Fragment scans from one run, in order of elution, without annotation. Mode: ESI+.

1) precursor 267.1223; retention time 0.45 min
(99.0467,7)
(120.0795,6)
(122.0702,5)
(123.0845,5)
(134.0574,7)
(135.0306,22)
(136.0421,7)
(136.9342,5)
(149.0721,6)
(150.0562,21)
(152.0568,100)
(153.0415,19)
(163.1135,6)
(176.0688,5)
(209.0799,6)

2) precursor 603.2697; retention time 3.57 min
(227.0585,20)
(245.0696,47)
(263.0804,64)
(264.0848,10)
(281.0912,6)
(415.1654,100)
(416.1651,18)
(417.1665,5)
(433.1731,7)

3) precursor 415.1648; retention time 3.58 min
(93.0714,5)
(124.0758,4)
(153.0186,5)
(171.0349,7)
(175.0863,5)
(185.0472,4)
(189.0482,11)
(209.0128,4)
(209.0494,24)
(209.0794,12)
(211.0991,5)
(215.0591,6)
(219.0656,5)
(225.0714,4)
(227.0603,62)
(228.0643,10)
(245.0694,100)
(246.0744,22)
(263.0802,97)
(264.0836,10)
(413.2359,4)
(415.1690,6)

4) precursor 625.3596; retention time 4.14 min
(468.2498,7)
(477.9920,5)
(540.0054,15)
(558.0173,5)
(593.3347,5)
(622.0283,100)
(623.0322,22)

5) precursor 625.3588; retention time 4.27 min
(468.2507,6)
(477.9890,5)
(540.0062,13)
(593.3333,5)
(622.0286,100)
(623.0306,21)

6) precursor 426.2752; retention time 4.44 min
(122.0971,10)
(138.0648,4)
(144.1025,4)
(149.0946,5)
(150.0951,4)
(155.0665,5)
(181.0663,4)
(223.1513,5)
(237.1099,5)
(263.1577,5)
(272.1559,6)
(291.1137,5)
(295.1539,5)
(300.1857,13)
(301.1900,100)
(302.1927,28)
(314.1446,4)
(426.2740,40)

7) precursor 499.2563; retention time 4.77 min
(177.0891,4)
(251.0967,10)
(267.1201,9)
(269.1063,40)
(270.1127,8)
(271.1158,5)
(287.1179,80)
(288.1192,6)
(305.1280,100)
(306.1309,18)
(323.1365,9)
(497.2859,6)
(499.2589,15)

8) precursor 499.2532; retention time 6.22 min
(83.0868,26)
(123.0412,100)
(135.1150,47)
(137.0577,39)
(137.0952,32)
(147.1166,56)
(163.0737,26)
(173.1318,60)
(177.0890,48)
(179.0681,30)
(179.1087,53)
(181.0837,28)
(193.0824,64)
(195.1040,43)
(209.0766,34)
(209.1507,31)
(235.1285,49)
(237.1085,48)
(251.1259,34)
(281.1016,30)
(307.1520,27)
(311.1492,32)
(311.2579,31)
(313.2736,95)
(314.2758,40)
(341.1588,27)
(381.1883,27)
(497.3185,39)
(497.3687,40)

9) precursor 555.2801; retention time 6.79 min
(523.2715,16)
(524.2739,5)
(525.2841,4)
(552.2316,5)
(552.2703,8)
(553.2803,100)
(555.2805,11)

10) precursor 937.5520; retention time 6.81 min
(123.0420,6)
(195.1069,2)
(197.0786,4)
(235.1342,2)
(237.1050,2)
(267.1170,2)
(275.2010,2)
(421.2273,2)
(499.2682,3)
(553.2755,3)
(937.5513,100)

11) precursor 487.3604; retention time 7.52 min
(97.0647,3)
(109.1003,3)
(121.0639,4)
(123.0420,11)
(123.0805,4)
(137.0583,9)
(137.0952,6)
(145.1018,7)
(151.0773,4)
(153.0503,4)
(171.1182,3)
(175.0262,4)
(179.1016,4)
(181.0843,7)
(193.0848,3)
(195.1031,5)
(197.0785,6)
(209.0767,6)
(223.0957,4)
(239.0887,5)
(297.1333,4)
(354.1974,3)
(487.3587,100)

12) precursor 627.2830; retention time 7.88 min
(123.0430,8)
(137.0573,6)
(181.0836,9)
(209.0780,7)
(451.2122,5)
(453.2256,9)
(466.2296,6)
(467.2421,9)
(468.2457,12)
(494.2338,6)
(495.2740,10)
(496.2778,7)
(504.2493,7)
(505.2594,10)
(511.2443,6)
(521.2602,5)
(523.2716,23)
(524.2765,6)
(525.2463,5)
(538.2531,24)
(539.2648,11)
(540.2743,58)
(541.2763,14)
(549.2500,6)
(565.2449,17)
(566.2533,8)
(567.2604,43)
(568.2663,18)
(569.2706,9)
(581.2703,5)
(583.2889,8)
(584.2947,6)
(609.2673,12)
(624.0285,11)
(625.2659,44)
(627.2815,100)

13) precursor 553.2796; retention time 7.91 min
(137.0586,5)
(193.0820,6)
(197.0803,6)
(209.0805,5)
(237.1099,4)
(251.1281,4)
(295.1487,4)
(451.2409,4)
(462.2399,6)
(463.2427,9)
(495.2810,5)
(523.2670,16)
(524.2712,8)
(535.2706,43)
(536.2711,16)
(537.2823,4)
(550.2521,16)
(550.6277,7)
(551.2637,96)
(553.2823,100)

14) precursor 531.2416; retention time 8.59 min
(123.0419,100)
(137.0586,43)
(137.0983,15)
(139.0698,23)
(164.0818,16)
(179.0665,29)
(181.0837,91)
(183.0636,27)
(193.0812,16)
(195.0970,22)
(197.0799,33)
(209.0777,36)
(211.0917,43)
(221.1153,16)
(223.0938,17)
(237.1109,45)
(239.1246,15)
(253.1032,21)
(255.1203,38)
(267.1223,22)
(269.1344,16)
(271.1138,21)
(281.1338,15)
(283.1149,14)
(325.1632,17)
(341.1610,16)
(343.1729,19)
(399.1954,16)
(403.2017,15)
(463.2879,18)
(473.3195,18)
(473.3984,25)
(507.2803,14)
(528.3788,18)
(529.2604,20)
(529.4141,53)

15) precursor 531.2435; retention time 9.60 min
(121.0629,19)
(121.1029,10)
(123.0416,100)
(123.0807,14)
(137.0574,45)
(165.0528,13)
(179.0643,13)
(179.1044,22)
(181.0852,23)
(183.0610,14)
(193.0841,37)
(195.1010,19)
(197.0781,58)
(209.0789,17)
(211.0943,32)
(223.0988,19)
(237.1101,24)
(239.1271,12)
(251.0898,12)
(251.1259,12)
(253.1055,12)
(255.1190,43)
(263.1238,11)
(265.1414,12)
(267.1193,11)
(269.1393,15)
(271.1170,13)
(285.1307,10)
(311.1439,17)
(325.1604,12)
(329.1552,14)
(339.1778,9)
(403.2006,9)
(459.4194,14)
(529.2863,17)
(529.4153,27)

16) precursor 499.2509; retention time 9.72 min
(121.0614,21)
(123.0422,100)
(137.0592,36)
(138.0652,14)
(151.0726,17)
(163.0736,28)
(165.0525,34)
(177.0892,39)
(179.0683,19)
(179.1036,20)
(181.0843,81)
(183.0612,32)
(193.0829,25)
(195.0995,39)
(197.0782,36)
(209.0792,28)
(221.1148,21)
(223.0941,30)
(235.1325,19)
(237.1111,61)
(238.1139,14)
(239.0880,17)
(251.1256,26)
(253.1048,14)
(253.1383,17)
(255.1195,46)
(267.1182,29)
(283.1167,17)
(293.1355,15)
(295.1516,41)
(309.1686,32)
(311.1416,24)
(351.1780,16)
(369.1899,19)
(497.2669,28)
(499.2555,29)

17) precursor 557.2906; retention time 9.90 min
(121.0632,26)
(123.0420,100)
(137.0571,55)
(163.0714,17)
(179.0672,18)
(181.0827,58)
(183.0631,24)
(193.0844,20)
(195.0987,36)
(197.0788,44)
(209.0796,36)
(211.0970,21)
(221.1148,21)
(223.0954,22)
(235.1292,26)
(237.1101,44)
(239.0917,24)
(239.1233,18)
(251.0903,17)
(251.1254,27)
(253.1021,20)
(255.1206,35)
(267.1191,25)
(279.1187,15)
(283.1148,18)
(295.1534,33)
(309.1638,15)
(311.1447,24)
(313.1603,19)
(325.1612,18)
(329.1553,17)
(351.1782,17)
(425.2098,16)
(427.2271,18)
(555.2787,20)
(557.2977,21)

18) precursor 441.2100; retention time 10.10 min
(121.0616,23)
(123.0420,100)
(123.0811,16)
(137.0571,29)
(139.0741,13)
(163.0736,11)
(165.0518,12)
(177.0899,28)
(179.0687,20)
(179.1065,11)
(181.0839,40)
(182.0862,10)
(183.0638,35)
(193.0825,29)
(195.0977,27)
(197.0785,23)
(209.0795,27)
(219.1012,12)
(223.0917,11)
(235.1313,19)
(237.1104,39)
(237.1495,18)
(238.1124,10)
(251.0931,11)
(251.1234,27)
(253.1017,14)
(253.1418,13)
(255.1213,41)
(277.1412,11)
(283.1133,12)
(295.1527,22)
(311.1496,24)
(325.1634,10)
(379.2143,10)
(439.2243,19)
(441.2083,10)

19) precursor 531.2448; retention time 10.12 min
(121.0621,25)
(123.0420,100)
(137.0579,59)
(138.0640,12)
(139.0737,13)
(153.0503,13)
(165.0532,15)
(179.0677,16)
(181.0828,44)
(183.0647,18)
(193.0838,32)
(195.0993,34)
(197.0797,37)
(209.0785,44)
(211.0930,26)
(221.1152,14)
(223.0926,19)
(237.1108,19)
(237.1496,13)
(239.1236,13)
(251.0864,12)
(251.1273,25)
(255.1208,57)
(265.1390,13)
(267.1220,18)
(271.1174,20)
(283.1163,14)
(295.1528,15)
(325.1627,11)
(327.1418,12)
(329.1595,27)
(339.1775,18)
(343.1713,11)
(529.2606,18)
(529.4147,20)
(529.4515,28)

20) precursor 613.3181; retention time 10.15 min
(121.0625,30)
(123.0417,100)
(137.0566,45)
(179.0673,17)
(179.1045,21)
(181.0840,61)
(183.0602,21)
(193.0844,31)
(195.0998,36)
(197.0792,43)
(209.0794,28)
(211.0926,17)
(221.1171,21)
(223.0947,17)
(235.1300,23)
(237.1103,45)
(239.1241,23)
(249.1098,18)
(251.1271,24)
(253.1032,19)
(253.1433,18)
(255.1206,30)
(267.1205,24)
(269.1363,32)
(295.1525,49)
(307.1479,21)
(309.1366,21)
(309.1676,20)
(311.1491,35)
(313.1633,34)
(323.1442,23)
(329.1567,50)
(369.1887,19)
(611.3000,27)
(611.3412,19)
(613.3182,32)

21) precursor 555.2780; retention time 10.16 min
(123.0428,100)
(137.0571,48)
(139.0759,17)
(165.0532,16)
(179.0685,20)
(181.0834,66)
(183.0629,22)
(193.0848,26)
(195.0994,59)
(197.0784,37)
(209.0806,25)
(211.0946,30)
(221.1140,23)
(223.0926,27)
(235.1294,28)
(237.1090,70)
(239.1266,22)
(251.1266,32)
(253.1054,25)
(255.1195,45)
(266.2835,26)
(267.1212,20)
(293.1372,22)
(293.1726,21)
(295.1503,28)
(307.1512,19)
(309.1655,29)
(311.1460,24)
(313.1650,18)
(325.1655,18)
(351.1792,22)
(369.1895,17)
(538.5219,25)
(553.2822,29)
(553.5448,19)
(555.2787,26)

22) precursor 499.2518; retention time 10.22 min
(121.0630,20)
(123.0420,100)
(137.0582,61)
(138.0658,15)
(139.0755,15)
(163.0744,32)
(177.0896,21)
(179.0695,33)
(179.1021,19)
(181.0832,95)
(183.0624,18)
(193.0843,31)
(195.0999,39)
(197.0781,32)
(209.0783,37)
(221.1137,15)
(223.0956,40)
(235.1329,34)
(237.1117,63)
(239.0898,21)
(251.0888,18)
(251.1256,26)
(253.1072,20)
(253.1400,17)
(255.1217,49)
(267.1212,16)
(279.1180,21)
(293.1375,16)
(295.1508,40)
(309.1310,15)
(309.1684,21)
(311.1450,23)
(367.1703,16)
(369.1861,18)
(497.2409,24)
(499.2583,35)

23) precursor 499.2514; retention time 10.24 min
(121.0619,15)
(123.0423,100)
(137.0582,41)
(139.0721,11)
(163.0746,22)
(164.0825,13)
(165.0528,12)
(177.0878,18)
(179.0686,16)
(179.1047,18)
(181.0831,53)
(183.0628,20)
(193.0852,31)
(195.0995,57)
(197.0774,20)
(207.0993,16)
(209.0783,13)
(221.1161,11)
(223.0962,23)
(225.0729,14)
(235.1318,28)
(237.1099,52)
(239.1277,12)
(249.1120,20)
(251.1233,22)
(253.1044,13)
(253.1398,13)
(255.1206,34)
(279.1568,12)
(295.1489,31)
(307.1515,15)
(309.1664,24)
(325.1650,11)
(367.1723,12)
(369.1874,12)
(497.2719,22)

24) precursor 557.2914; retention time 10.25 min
(121.0626,15)
(123.0419,100)
(124.0458,13)
(137.0576,43)
(177.0892,17)
(181.0840,70)
(183.0628,26)
(193.0839,28)
(195.0989,40)
(197.0788,33)
(209.0793,31)
(211.0948,17)
(223.0958,39)
(235.1314,14)
(237.1096,44)
(239.0905,18)
(251.1286,41)
(253.1097,14)
(253.1402,28)
(255.1203,35)
(264.2684,29)
(267.1209,22)
(277.1431,15)
(283.1138,14)
(293.1387,15)
(293.1714,19)
(295.1546,31)
(309.1298,14)
(309.1716,19)
(311.1451,25)
(313.1629,20)
(329.1576,18)
(367.2100,14)
(427.2312,14)
(555.2828,22)
(557.2944,19)

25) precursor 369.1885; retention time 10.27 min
(95.0866,9)
(121.0610,22)
(123.0415,68)
(123.0829,23)
(137.0569,21)
(138.0636,11)
(139.0739,8)
(151.0756,14)
(163.0738,14)
(165.0528,15)
(165.0877,18)
(177.0895,15)
(179.0680,27)
(179.1058,23)
(181.0847,36)
(183.0628,30)
(193.0841,10)
(195.1012,16)
(197.0789,22)
(209.0774,35)
(221.1154,9)
(223.0933,20)
(235.1337,14)
(237.1110,100)
(238.1205,9)
(239.1284,9)
(253.1400,10)
(255.1166,16)
(293.1340,21)
(295.1545,17)
(309.1281,17)
(309.1711,16)
(311.1465,9)
(367.1724,28)
(367.2193,20)
(369.1870,36)

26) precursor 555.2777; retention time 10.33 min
(121.0656,30)
(123.0421,100)
(137.0576,59)
(138.0645,23)
(177.0894,22)
(179.0676,25)
(181.0831,85)
(193.0833,30)
(195.0994,34)
(197.0797,45)
(209.0787,44)
(211.0949,20)
(221.1156,27)
(223.0943,37)
(235.1309,23)
(237.1086,57)
(251.0864,19)
(251.1275,35)
(253.1051,22)
(255.1198,36)
(264.2670,23)
(267.1199,37)
(277.1423,22)
(291.1556,24)
(293.1706,27)
(295.1168,20)
(295.1529,44)
(297.1369,23)
(309.1301,23)
(309.1696,26)
(311.1462,29)
(323.1460,19)
(353.1949,19)
(552.6398,21)
(553.2681,40)
(553.3285,21)

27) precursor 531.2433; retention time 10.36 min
(121.0619,20)
(123.0421,100)
(124.0441,13)
(137.0573,55)
(138.0646,17)
(165.0534,14)
(179.0672,27)
(179.1023,17)
(181.0834,43)
(183.0629,18)
(193.0848,28)
(195.1015,23)
(197.0791,60)
(207.1004,14)
(209.0770,30)
(211.0958,35)
(221.1177,19)
(223.0959,13)
(235.1323,21)
(237.1092,23)
(251.1237,18)
(253.1403,15)
(255.1196,71)
(267.1201,31)
(269.1365,14)
(271.1139,27)
(281.1365,14)
(325.1618,20)
(329.1584,19)
(339.1783,16)
(341.1578,14)
(343.1693,17)
(529.2595,19)
(529.3657,21)
(529.4240,26)
(529.4615,23)

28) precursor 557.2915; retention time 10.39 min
(123.0417,100)
(125.0220,18)
(137.0577,35)
(163.0745,22)
(165.0531,19)
(177.0890,26)
(179.0677,25)
(179.1061,32)
(181.0843,73)
(183.0620,18)
(193.0857,33)
(195.0999,46)
(197.0789,42)
(209.0782,48)
(211.0915,29)
(221.1137,23)
(223.0946,24)
(237.1111,51)
(238.1135,19)
(251.1269,29)
(253.1052,37)
(253.1425,31)
(255.1183,47)
(267.1209,26)
(283.1137,20)
(293.1345,18)
(295.1166,18)
(295.1529,54)
(309.1645,20)
(311.1457,41)
(313.1615,30)
(323.1445,18)
(329.1530,20)
(369.1895,18)
(555.3067,31)
(557.2906,28)

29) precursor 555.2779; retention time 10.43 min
(121.0635,18)
(123.0423,100)
(137.0579,44)
(177.0885,27)
(179.0688,16)
(179.1039,36)
(181.0840,76)
(183.0617,22)
(193.0834,43)
(195.0993,46)
(209.0797,24)
(211.0958,26)
(221.1178,20)
(223.0951,32)
(235.0953,20)
(235.1306,28)
(237.1106,66)
(251.0911,16)
(251.1249,33)
(253.1049,28)
(255.1217,26)
(265.1068,17)
(267.1202,22)
(279.1216,18)
(281.1381,17)
(293.1721,21)
(295.1538,31)
(309.1329,19)
(309.1668,20)
(311.1445,29)
(325.1622,17)
(351.1775,16)
(427.2344,16)
(552.6324,15)
(553.2945,35)
(555.2836,24)

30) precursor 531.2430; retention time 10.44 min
(121.0627,16)
(123.0411,100)
(124.0468,17)
(137.0572,43)
(164.0795,16)
(165.0512,20)
(165.0890,12)
(177.0871,13)
(179.0696,23)
(181.0828,54)
(183.0609,25)
(193.0814,16)
(195.0996,28)
(197.0790,75)
(209.0783,36)
(211.0941,41)
(223.0910,14)
(237.1116,30)
(239.0905,18)
(239.1242,30)
(251.1248,16)
(253.1069,18)
(253.1378,13)
(255.1200,82)
(267.1201,39)
(269.1371,27)
(279.1184,12)
(295.1497,16)
(311.1496,13)
(329.1564,22)
(339.1791,16)
(341.1565,16)
(343.1724,15)
(529.2645,23)
(529.4188,22)
(529.4566,24)

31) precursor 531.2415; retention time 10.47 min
(121.0620,12)
(123.0418,100)
(125.0210,11)
(137.0576,45)
(139.0734,12)
(164.0794,13)
(165.0522,14)
(177.0901,11)
(179.0665,21)
(179.1043,15)
(181.0833,58)
(183.0632,19)
(193.0844,15)
(195.0999,25)
(197.0782,39)
(209.0787,29)
(211.0961,36)
(223.0941,18)
(237.1101,23)
(251.1238,17)
(255.1226,49)
(267.1225,20)
(269.1339,12)
(271.1104,22)
(281.1341,11)
(283.1169,13)
(295.1507,18)
(311.1480,15)
(325.1636,12)
(329.1581,14)
(343.1736,11)
(473.3943,11)
(529.2667,17)
(529.3531,12)
(529.4207,16)
(529.4522,27)

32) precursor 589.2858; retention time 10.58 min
(121.0625,23)
(123.0418,100)
(137.0573,68)
(151.0727,15)
(153.0501,15)
(155.0686,14)
(165.0527,21)
(179.0709,20)
(181.0849,59)
(183.0638,29)
(193.0838,33)
(195.0985,42)
(197.0788,95)
(209.0776,24)
(209.1132,16)
(211.0932,38)
(237.1108,57)
(251.1285,16)
(253.1065,18)
(253.1373,20)
(255.1205,46)
(267.1222,16)
(269.1368,32)
(271.1151,15)
(285.1300,14)
(309.1716,13)
(311.1445,25)
(313.1613,24)
(323.1464,14)
(325.1620,14)
(327.1404,13)
(329.1581,46)
(341.1595,24)
(587.3010,15)
(587.4875,30)
(587.5466,18)

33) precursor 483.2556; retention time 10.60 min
(121.0628,38)
(123.0423,100)
(125.0206,14)
(137.0578,26)
(163.0725,14)
(177.0891,21)
(179.0676,28)
(179.1024,23)
(181.0832,65)
(183.0624,26)
(191.0692,22)
(193.0835,38)
(195.0998,37)
(197.0804,18)
(209.0783,69)
(211.0929,21)
(221.1145,21)
(223.0942,31)
(235.1301,32)
(237.1104,63)
(238.1136,16)
(239.0900,18)
(239.1230,16)
(251.1247,31)
(253.1406,18)
(255.1223,19)
(277.1405,16)
(279.1573,15)
(293.1393,19)
(293.1735,21)
(295.1512,53)
(309.1683,21)
(351.1805,30)
(353.1972,21)
(481.2670,38)
(483.2601,29)

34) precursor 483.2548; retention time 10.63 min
(121.0630,21)
(123.0421,100)
(137.0571,35)
(163.0735,22)
(164.0805,16)
(165.0503,24)
(177.0853,18)
(179.0686,27)
(181.0830,60)
(183.0642,31)
(193.0834,32)
(195.0993,50)
(197.0794,22)
(205.0833,14)
(207.0985,16)
(209.0785,67)
(221.1172,26)
(223.0945,42)
(235.1285,32)
(237.1104,81)
(249.1187,14)
(251.0884,22)
(251.1260,26)
(253.1427,27)
(255.1198,29)
(267.1230,18)
(277.1411,23)
(279.1173,19)
(293.1349,19)
(293.1709,15)
(295.1519,45)
(325.1596,16)
(351.1752,25)
(353.1923,24)
(481.2658,38)
(483.2574,49)

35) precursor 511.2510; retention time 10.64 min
(121.0635,35)
(123.0425,100)
(137.0568,53)
(139.0731,20)
(163.0741,19)
(165.0530,23)
(177.0877,22)
(179.0667,30)
(179.1062,18)
(181.0833,75)
(183.0629,27)
(191.0687,23)
(193.0840,53)
(195.1022,41)
(197.0782,44)
(207.0997,21)
(209.0797,88)
(211.0953,26)
(223.0956,33)
(235.1311,23)
(237.1095,43)
(239.0888,21)
(251.0915,25)
(251.1266,21)
(253.1032,27)
(265.1035,26)
(267.1219,61)
(279.1195,20)
(281.1397,19)
(295.1496,28)
(307.1523,24)
(309.1675,21)
(351.1828,18)
(383.2028,24)
(509.2686,43)
(511.2514,29)

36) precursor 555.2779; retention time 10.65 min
(121.0619,25)
(123.0423,100)
(137.0572,37)
(153.0511,14)
(163.0726,18)
(165.0520,16)
(179.0678,26)
(181.0831,58)
(193.0814,25)
(195.0995,56)
(197.0771,44)
(209.0787,30)
(223.0941,25)
(235.0958,16)
(235.1309,20)
(237.1105,55)
(251.0893,14)
(251.1265,22)
(253.1064,15)
(253.1404,14)
(255.1209,19)
(267.1197,32)
(277.1416,17)
(293.1380,14)
(293.1718,16)
(295.1158,18)
(295.1519,38)
(307.1498,17)
(309.1332,17)
(309.1677,15)
(311.1458,28)
(313.1623,19)
(369.1885,16)
(552.6335,18)
(553.2944,28)
(553.5454,14)

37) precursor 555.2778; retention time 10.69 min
(123.0419,100)
(137.0573,52)
(177.0895,18)
(179.0671,17)
(179.1052,20)
(181.0832,70)
(183.0621,15)
(193.0833,33)
(195.0990,41)
(197.0793,38)
(209.0783,42)
(211.0951,15)
(221.1157,15)
(223.0947,39)
(235.1263,20)
(237.1116,50)
(239.0881,20)
(239.1227,24)
(251.0896,15)
(251.1260,42)
(253.1044,17)
(255.1206,24)
(267.1205,20)
(269.1365,14)
(283.1157,17)
(293.1398,21)
(295.1532,36)
(307.1512,19)
(309.1344,15)
(309.1647,22)
(311.1467,18)
(313.1653,15)
(349.1986,14)
(351.1805,19)
(353.1937,15)
(553.2892,27)

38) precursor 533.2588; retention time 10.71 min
(121.0620,18)
(123.0411,100)
(137.0582,57)
(179.0674,27)
(181.0848,55)
(183.0620,19)
(191.0679,15)
(193.0838,37)
(195.0986,34)
(197.0793,59)
(209.0804,33)
(211.0951,48)
(223.0941,26)
(235.1292,16)
(237.1101,38)
(251.1259,20)
(253.1053,20)
(253.1417,13)
(255.1201,67)
(265.1426,12)
(267.1222,22)
(269.1351,24)
(271.1129,15)
(277.1423,16)
(279.1179,12)
(295.1630,12)
(307.1498,23)
(325.1643,12)
(329.1582,24)
(343.1676,17)
(349.1614,15)
(403.1954,17)
(531.2829,23)
(531.3911,34)
(531.4479,18)
(533.2599,24)

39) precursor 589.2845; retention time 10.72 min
(121.0623,13)
(123.0421,100)
(137.0575,44)
(138.0658,14)
(153.0531,13)
(165.0521,16)
(179.0674,17)
(181.0834,38)
(183.0646,25)
(193.0853,26)
(195.1007,30)
(197.0791,45)
(207.0977,16)
(209.0758,14)
(211.0948,23)
(221.1153,15)
(223.0925,14)
(235.1311,12)
(237.1099,33)
(239.0884,12)
(239.1260,13)
(251.1277,21)
(255.1221,43)
(269.1353,29)
(271.1187,22)
(283.1162,16)
(295.1516,15)
(311.1448,16)
(313.1627,19)
(325.1599,13)
(327.1738,12)
(329.1575,53)
(341.1587,13)
(587.2942,15)
(587.4245,21)
(587.4936,16)

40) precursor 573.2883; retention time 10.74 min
(123.0418,100)
(137.0571,75)
(165.0517,27)
(179.0673,22)
(179.1036,22)
(181.0838,96)
(183.0642,29)
(193.0849,21)
(195.0992,47)
(197.0791,59)
(209.0777,36)
(211.0954,33)
(221.1129,22)
(223.0945,42)
(235.1286,28)
(237.1089,39)
(239.1269,26)
(251.1267,21)
(253.1026,23)
(253.1412,26)
(255.1206,69)
(267.1213,20)
(269.1362,24)
(271.1172,20)
(279.1216,21)
(295.1529,24)
(309.1651,22)
(311.1465,23)
(313.1617,19)
(325.1649,32)
(329.1591,47)
(341.1592,21)
(571.3003,24)
(571.3552,20)
(571.4651,24)
(573.2966,37)

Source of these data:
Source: Ceratotherium simum simum
Acquired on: maXis
Study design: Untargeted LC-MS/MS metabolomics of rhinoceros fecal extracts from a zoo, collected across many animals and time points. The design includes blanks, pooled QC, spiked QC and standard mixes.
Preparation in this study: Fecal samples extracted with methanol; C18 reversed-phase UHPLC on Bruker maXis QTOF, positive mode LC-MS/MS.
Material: feces
Method: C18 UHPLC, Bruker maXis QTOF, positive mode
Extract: methanol
Dataset: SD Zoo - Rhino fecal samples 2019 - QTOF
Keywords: rhino, transition, fecal metabolome
